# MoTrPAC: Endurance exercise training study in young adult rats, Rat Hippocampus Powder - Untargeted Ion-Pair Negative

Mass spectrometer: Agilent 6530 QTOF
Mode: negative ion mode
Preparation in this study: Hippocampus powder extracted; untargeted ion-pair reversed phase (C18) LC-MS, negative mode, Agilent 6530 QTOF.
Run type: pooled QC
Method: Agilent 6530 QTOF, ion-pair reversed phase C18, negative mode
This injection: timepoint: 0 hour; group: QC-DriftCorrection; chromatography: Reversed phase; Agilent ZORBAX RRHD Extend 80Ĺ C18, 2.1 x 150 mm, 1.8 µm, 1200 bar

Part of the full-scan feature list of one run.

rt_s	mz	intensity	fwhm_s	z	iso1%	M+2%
753	294.982	7.4e2	5	-	-	-
754	879.389	8.0e2	5	2	109	-
757	1160.678	7.3e2	6	-	-	-
760	512.267	8.1e2	6	-	-	-
766	741.036	7.0e2	10	-	-	-
768	775.043	6.8e2	10	-	-	-
769	474.236	6.7e2	4	-	-	-
770	659.031	6.8e2	14	-	-	-
771	713.001	7.1e2	6	-	-	-
771	653.038	6.6e2	7	-	-	-
772	425.338	7.2e2	8	-	-	-
773	639.020	6.7e2	19	-	-	-
775	741.049	9.2e2	17	-	-	-
775	691.033	6.8e2	7	-	-	-
776	807.030	7.5e2	6	-	-	-
777	789.036	8.7e2	5	-	-	-
779	225.927	1.0e3	9	-	-	-
780	558.327	1.7e3	6	-	-	-
780	669.035	8.6e2	14	-	-	-
780	875.041	7.0e2	14	-	-	-
780	1023.120	6.8e2	4	-	-	-
781	428.277	8.7e2	7	-	-	-
781	555.351	7.5e2	13	-	-	-
781	787.049	6.6e2	9	-	-	-
782	699.030	9.4e2	13	-	-	-
782	675.028	9.2e2	11	-	-	-
782	781.047	9.1e2	11	-	-	-
782	659.050	8.4e2	6	-	-	-
782	707.048	8.3e2	13	-	-	-
782	555.353	7.5e2	6	-	-	-
782	961.028	7.0e2	6	-	-	-
783	679.031	8.5e2	7	-	-	-
783	665.048	7.6e2	9	-	-	-
783	869.042	7.6e2	10	-	-	-
783	925.040	6.9e2	13	-	-	-
784	727.026	8.5e2	17	-	-	-
784	769.031	6.9e2	10	-	-	-
785	905.060	7.8e2	8	-	-	-
786	735.034	1.0e3	10	-	-	-
786	719.045	8.9e2	20	-	-	-
786	767.046	8.5e2	10	-	-	-
786	629.030	7.0e2	9	-	-	-
786	641.061	6.7e2	8	-	-	-
787	805.046	9.9e2	12	-	-	-
787	781.065	9.6e2	7	-	-	-
787	877.047	8.3e2	18	-	-	-
788	953.043	1.3e3	27	-	-	-
788	627.030	1.0e3	7	-	-	-
788	677.031	1.0e3	9	-	-	-
788	326.193	1.0e3	39	-	-	-
788	753.048	9.1e2	9	-	-	-
788	621.053	8.2e2	5	-	-	-
788	891.060	7.6e2	12	-	-	-
788	703.041	7.2e2	6	-	-	-
788	667.054	6.8e2	7	-	-	-
788	643.071	6.7e2	6	-	-	-
789	378.154	1.7e3	5	-	-	-
789	715.051	1.3e3	5	-	-	-
789	755.047	1.0e3	21	1	70	-
789	775.040	9.5e2	13	-	-	-
789	795.035	9.1e2	10	-	-	-
789	356.171	8.6e2	5	-	-	-
789	813.043	7.8e2	7	-	-	-
789	845.041	7.2e2	19	-	-	-
789	609.044	6.9e2	6	-	-	-
789	613.022	6.7e2	8	-	-	-
790	375.180	1.6e3	4	-	-	-
790	669.023	1.2e3	10	-	-	-
790	675.034	1.0e3	15	-	-	-
790	657.040	8.9e2	9	-	-	-
790	663.045	8.4e2	6	-	-	-
790	863.063	8.2e2	8	-	-	-
790	659.044	7.9e2	14	-	-	-
790	558.327	7.8e2	5	-	-	-
790	641.037	7.4e2	34	-	-	-
791	713.046	1.1e3	17	-	-	-
791	693.036	1.0e3	10	-	-	-
791	797.048	9.5e2	5	-	-	-
791	849.041	9.2e2	8	-	-	-
791	985.002	8.9e2	19	-	-	-
791	921.057	8.8e2	6	-	-	-
791	903.051	8.4e2	11	-	-	-
791	863.044	7.5e2	21	-	-	-
791	733.047	7.5e2	7	-	-	-
792	749.060	9.8e2	12	-	-	-
792	457.183	8.3e2	6	-	-	-
792	740.036	7.8e2	13	-	-	-
792	923.056	7.8e2	9	-	-	-
792	841.031	7.6e2	14	-	-	-
792	973.052	7.4e2	31	-	-	-
792	790.044	7.3e2	8	-	-	-
793	937.061	8.8e2	13	-	-	-
793	885.042	8.4e2	15	-	-	-
793	919.041	8.2e2	11	-	-	-
794	735.046	1.1e3	8	-	-	-
794	741.048	9.7e2	7	-	-	-
794	551.031	9.3e2	21	-	-	-
794	955.045	7.9e2	18	-	-	-
794	895.059	7.0e2	12	-	-	-
794	647.026	6.8e2	9	-	-	-
796	819.041	1.2e3	19	-	-	-
796	779.046	1.2e3	11	-	-	-
796	707.037	9.6e2	18	1	71	-
797	843.050	1.4e3	13	-	-	-
797	627.038	9.2e2	8	-	-	-
797	645.034	8.8e2	18	-	-	-
797	687.045	8.6e2	8	-	-	-
797	945.058	7.0e2	7	-	-	-
798	771.042	1.2e3	10	-	-	-
798	879.054	9.8e2	23	-	-	-
798	949.060	7.2e2	8	-	-	-
799	827.058	1.4e3	27	-	-	-
799	737.039	1.2e3	8	-	-	-
799	921.042	1.0e3	5	-	-	-
799	840.036	8.3e2	8	-	-	-
799	792.038	7.2e2	7	-	-	-
799	806.032	6.7e2	5	-	-	-
800	747.046	1.3e3	12	-	-	-
800	809.042	1.2e3	7	-	-	-
800	901.055	8.6e2	6	-	-	-
800	967.050	8.2e2	9	-	-	-
800	832.074	7.3e2	10	-	-	-
801	955.054	8.1e2	12	-	-	-
801	718.024	7.3e2	18	-	-	-
802	883.032	1.1e3	9	-	-	-
802	854.042	9.3e2	9	-	-	-
802	905.046	9.3e2	8	-	-	-
802	897.036	9.2e2	19	-	-	-
802	629.038	8.9e2	10	-	-	-
802	831.058	8.6e2	15	-	-	-
802	1005.052	7.7e2	17	-	-	-
802	762.038	7.0e2	11	-	-	-
803	891.030	9.3e2	17	-	-	-
803	764.047	7.0e2	5	-	-	-
804	749.046	1.4e3	11	-	-	-
804	901.043	1.3e3	9	-	-	-
804	677.035	1.2e3	8	-	-	-
804	891.047	1.2e3	14	-	-	-
804	895.052	1.1e3	14	-	-	-
804	941.056	1.1e3	13	-	-	-
804	719.041	1.0e3	12	-	-	-
804	903.066	8.5e2	8	-	-	-
804	637.032	8.1e2	7	-	-	-
804	625.039	6.7e2	10	-	-	-
805	751.050	1.5e3	10	-	-	-
805	913.059	1.2e3	36	-	-	-
805	733.036	1.2e3	8	-	-	-
805	703.043	1.2e3	8	-	-	-
805	923.073	8.3e2	8	-	-	-
805	690.036	8.1e2	18	-	-	-
805	886.062	7.4e2	8	-	-	-
806	733.049	1.6e3	24	-	-	-
806	775.047	1.5e3	26	-	-	-
806	842.045	1.3e3	10	-	-	-
806	777.045	1.2e3	12	-	-	-
806	757.050	1.2e3	21	-	-	-
806	747.033	1.2e3	8	-	-	-
806	699.035	1.1e3	8	-	-	-
806	753.042	1.1e3	16	-	-	-
806	449.151	1.0e3	6	-	-	-
806	927.055	9.7e2	30	-	-	-
806	804.044	9.2e2	13	-	-	-
806	627.031	8.7e2	16	-	-	-
806	657.040	8.5e2	9	-	-	-
806	892.079	8.0e2	12	-	-	-
806	935.074	7.3e2	11	-	-	-
806	876.058	7.1e2	9	-	-	-
806	910.057	6.8e2	5	-	-	-
807	458.239	1.3e3	4	-	-	-
807	871.059	1.3e3	8	-	-	-
807	881.053	1.3e3	26	-	-	-
807	665.038	1.3e3	25	-	-	-
807	693.039	1.2e3	9	-	-	-
807	919.045	1.2e3	17	-	-	-
807	723.042	1.2e3	45	-	-	-
807	863.055	1.2e3	27	-	-	-
807	679.038	1.1e3	13	-	-	-
807	931.056	8.8e2	6	-	-	-
807	667.039	8.7e2	19	-	-	-
807	856.051	7.8e2	17	-	-	-
807	768.060	7.8e2	7	-	-	-
807	537.341	7.7e2	8	-	-	-
807	653.054	7.4e2	11	-	-	-
808	555.354	2.7e3	5	-	-	-
808	853.061	1.7e3	9	-	-	-
808	715.039	1.7e3	25	-	-	-
808	843.044	1.5e3	5	1	75	-
808	867.060	1.4e3	41	-	-	-
808	925.061	1.2e3	28	-	-	-
808	769.034	1.1e3	7	-	-	-
808	755.044	1.1e3	6	-	-	-
808	713.037	1.0e3	6	-	-	-
808	663.038	9.5e2	9	-	-	-
808	884.049	8.8e2	10	-	-	-
808	816.061	8.7e2	6	-	-	-
808	645.024	8.5e2	15	-	-	-
808	601.030	8.3e2	20	-	-	-
808	959.077	8.2e2	24	-	-	-
808	688.043	7.3e2	7	-	-	-
808	965.062	7.3e2	15	-	-	-
809	316.921	1.8e3	19	-	-	-
809	817.045	1.5e3	16	-	-	-
809	729.041	1.4e3	23	-	-	-
809	887.050	1.4e3	12	-	-	-
809	909.054	1.2e3	23	-	-	-
809	905.054	1.1e3	8	1	54	-
809	921.061	1.0e3	5	-	-	-
809	669.036	9.9e2	9	-	-	-
809	862.056	9.5e2	21	-	-	-
809	945.062	9.4e2	23	-	-	-
809	642.048	9.1e2	20	-	-	-
809	810.035	9.0e2	16	-	-	-
809	744.050	8.8e2	7	-	-	-
809	656.054	8.5e2	7	-	-	-
809	961.076	7.6e2	10	-	-	-
809	930.085	7.3e2	14	-	-	-
810	825.049	1.7e3	18	-	-	-
810	915.069	1.3e3	16	-	-	-
810	903.054	1.3e3	25	-	-	-
810	759.048	1.3e3	19	1	73	101
810	681.035	1.2e3	27	-	-	-
810	691.038	1.1e3	16	-	-	-
810	933.066	1.1e3	13	-	-	-
810	651.027	1.1e3	13	-	-	-
810	689.041	1.0e3	9	-	-	-
810	963.059	9.5e2	17	-	-	-
810	518.056	7.8e2	6	-	-	-
810	645.034	7.5e2	11	-	-	-
811	241.144	1.7e3	9	-	-	-
811	839.047	1.6e3	35	-	-	-
811	779.037	1.4e3	17	-	-	-
811	769.045	1.4e3	8	-	-	-
811	759.036	1.4e3	46	1	69	94
811	859.048	1.3e3	8	-	-	-
811	735.048	1.3e3	21	1	60	-
811	899.067	1.2e3	19	-	-	-
811	879.055	1.2e3	7	-	-	-
811	711.041	1.1e3	24	-	-	-
811	942.947	1.1e3	8	-	-	-
811	1112.900	1.0e3	7	-	-	-
811	929.052	9.4e2	9	-	-	-
811	752.054	9.1e2	6	-	-	-
811	889.145	7.9e2	4	-	-	-
811	926.079	7.3e2	9	-	-	-
812	747.045	1.8e3	6	-	-	-
812	803.055	1.6e3	26	-	-	-
812	767.050	1.5e3	9	-	-	-
812	1027.923	1.5e3	8	-	-	-
812	727.038	1.5e3	32	-	-	-
812	795.043	1.4e3	14	-	-	-
812	739.043	1.3e3	22	-	-	-
812	603.039	1.2e3	13	-	-	-
812	887.069	1.1e3	13	-	-	-
812	1197.877	1.1e3	9	-	-	-
812	675.030	9.7e2	8	-	-	-
812	669.025	9.6e2	11	-	-	-
812	824.044	9.4e2	10	-	-	-
812	864.053	9.4e2	21	-	-	-
812	820.046	9.1e2	7	-	-	-
812	836.044	8.3e2	9	-	-	-
812	629.052	7.7e2	13	-	-	-
812	411.100	7.5e2	7	-	-	-
813	819.051	1.8e3	14	1	60	90
813	688.015	1.7e3	10	-	-	-
813	793.046	1.5e3	13	-	-	-
813	849.061	1.4e3	23	1	64	103
813	797.041	1.4e3	19	-	-	-
813	781.051	1.2e3	25	-	-	-
813	799.053	1.2e3	24	-	-	-
813	857.052	1.2e3	17	-	-	-
813	695.041	1.1e3	28	-	-	-
813	763.047	1.1e3	21	-	-	-
813	889.061	1.1e3	10	-	-	-
813	923.067	1.1e3	23	-	-	-
813	798.059	1.1e3	11	-	-	-
813	790.035	1.1e3	6	-	-	-
813	947.063	1.1e3	9	-	-	-
813	683.025	9.7e2	39	1	57	91
813	687.038	9.3e2	12	-	-	-
813	712.043	8.9e2	11	-	-	-
813	772.052	8.6e2	18	-	-	-
813	692.036	8.0e2	18	-	-	-
813	708.045	8.0e2	30	-	-	-
813	649.026	7.7e2	10	-	-	-
813	954.051	7.0e2	10	-	-	-
813	982.034	6.9e2	33	-	-	-
814	787.042	1.9e3	26	-	-	-
814	789.052	1.4e3	19	-	-	-
814	777.030	1.4e3	8	-	-	-
814	806.054	1.2e3	7	-	-	-
814	738.037	1.1e3	10	-	-	-
814	935.060	9.5e2	10	-	-	-
814	830.061	9.3e2	27	-	-	-
814	957.062	9.1e2	16	-	-	-
814	932.068	7.7e2	25	-	-	-
814	943.055	7.7e2	7	-	-	-
814	724.041	7.2e2	7	-	-	-
814	662.040	6.7e2	7	-	-	-
815	447.134	3.0e3	6	-	-	-
815	869.059	1.6e3	39	1	58	68
815	853.047	1.6e3	41	1	61	-
815	773.056	1.6e3	7	-	-	-
815	829.046	1.6e3	22	-	-	-
815	783.041	1.5e3	9	-	-	-
815	789.041	1.5e3	38	-	-	-
815	841.051	1.4e3	35	-	-	-
815	532.111	1.4e3	7	-	-	-
815	765.043	1.3e3	37	-	-	-
815	837.046	1.3e3	37	-	-	-
815	695.035	1.3e3	8	-	-	-
815	667.021	1.1e3	13	-	-	-
815	893.076	1.1e3	11	-	-	-
815	617.087	1.0e3	6	-	-	-
815	770.037	9.7e2	18	-	-	-
815	878.061	8.6e2	24	-	-	-
815	906.052	8.3e2	9	-	-	-
815	888.067	8.2e2	19	-	-	-
815	908.052	8.2e2	10	-	-	-
815	724.051	6.7e2	8	-	-	-
816	861.056	1.7e3	26	-	-	-
816	817.057	1.7e3	18	-	-	-
816	791.047	1.6e3	26	1	52	-
816	701.030	1.4e3	29	-	-	-
816	889.053	1.3e3	12	-	-	-
816	809.043	1.3e3	30	-	-	-
816	731.044	1.3e3	35	-	-	-
816	801.036	1.3e3	7	-	-	-
816	901.063	1.3e3	8	1	62	-
816	657.036	1.1e3	8	-	-	-
816	510.134	1.1e3	6	-	-	-
816	661.026	1.1e3	13	-	-	-
816	840.062	1.1e3	16	-	-	-
816	897.050	9.6e2	13	-	-	-
816	776.039	9.2e2	10	-	-	-
816	973.069	8.3e2	11	-	-	-
816	858.039	7.8e2	18	-	-	-
816	896.073	7.7e2	14	-	-	-
816	696.048	7.0e2	9	-	-	-
817	833.054	1.6e3	18	-	-	-
817	449.150	1.5e3	5	-	-	-
817	785.047	1.2e3	17	-	-	-
817	937.055	9.7e2	13	-	-	-
817	921.052	9.4e2	10	-	-	-
817	659.036	9.4e2	26	-	-	-
817	756.056	9.3e2	39	-	-	-
817	782.059	9.1e2	11	-	-	-
817	848.054	8.5e2	9	-	-	-
818	445.200	1.9e3	4	-	-	-
818	805.052	1.8e3	24	-	-	-
818	877.059	1.6e3	15	-	-	-
818	815.050	1.6e3	13	-	-	-
818	751.038	1.5e3	23	-	-	-
818	869.068	1.4e3	25	-	-	-
818	747.044	1.3e3	10	-	-	-
818	743.047	1.3e3	17	-	-	-
818	719.029	1.1e3	18	-	-	-
818	836.063	1.0e3	41	-	-	-
818	764.049	9.9e2	8	-	-	-
818	687.024	9.5e2	10	-	-	-
818	911.047	9.5e2	19	-	-	-
818	790.060	9.2e2	4	-	-	-
818	798.048	8.9e2	21	-	-	-
818	917.071	8.3e2	23	-	-	-
818	768.054	7.6e2	8	-	-	-
819	448.174	3.0e3	6	-	-	-
819	801.056	1.7e3	18	-	-	-
819	803.046	1.6e3	25	-	-	-
819	823.053	1.5e3	21	-	-	-
819	855.056	1.3e3	15	-	-	-
819	362.159	1.3e3	6	-	-	-
819	883.060	1.3e3	19	1	72	93
819	909.058	1.3e3	13	-	-	-
819	857.062	1.3e3	9	-	-	-
819	727.030	1.2e3	26	-	-	-
819	859.065	1.2e3	6	-	-	-
819	865.063	1.2e3	11	1	72	-
819	895.072	1.2e3	16	-	-	-
819	873.044	9.1e2	6	-	-	-
819	905.062	9.0e2	12	-	-	-
819	897.063	8.9e2	9	-	-	-
819	946.074	6.8e2	13	-	-	-
820	811.054	1.4e3	43	-	-	-
820	753.044	1.3e3	11	-	-	-
820	828.053	1.0e3	13	-	-	-
820	927.067	9.1e2	7	-	-	-
820	762.048	8.6e2	7	-	-	-
820	918.067	7.9e2	20	-	-	-
820	637.043	7.6e2	8	-	-	-
821	777.038	1.6e3	7	-	-	-
821	879.068	1.2e3	12	-	-	-
821	740.035	1.2e3	14	-	-	-
821	815.041	1.1e3	16	-	-	-
821	737.044	1.1e3	6	-	-	-
821	758.051	1.1e3	4	-	-	-
821	1122.999	1.1e3	22	-	-	-
821	814.054	1.1e3	11	-	-	-
821	826.030	1.0e3	38	-	-	-
821	880.059	9.1e2	24	-	-	-
821	772.064	9.0e2	11	-	-	-
821	726.060	8.1e2	12	-	-	-
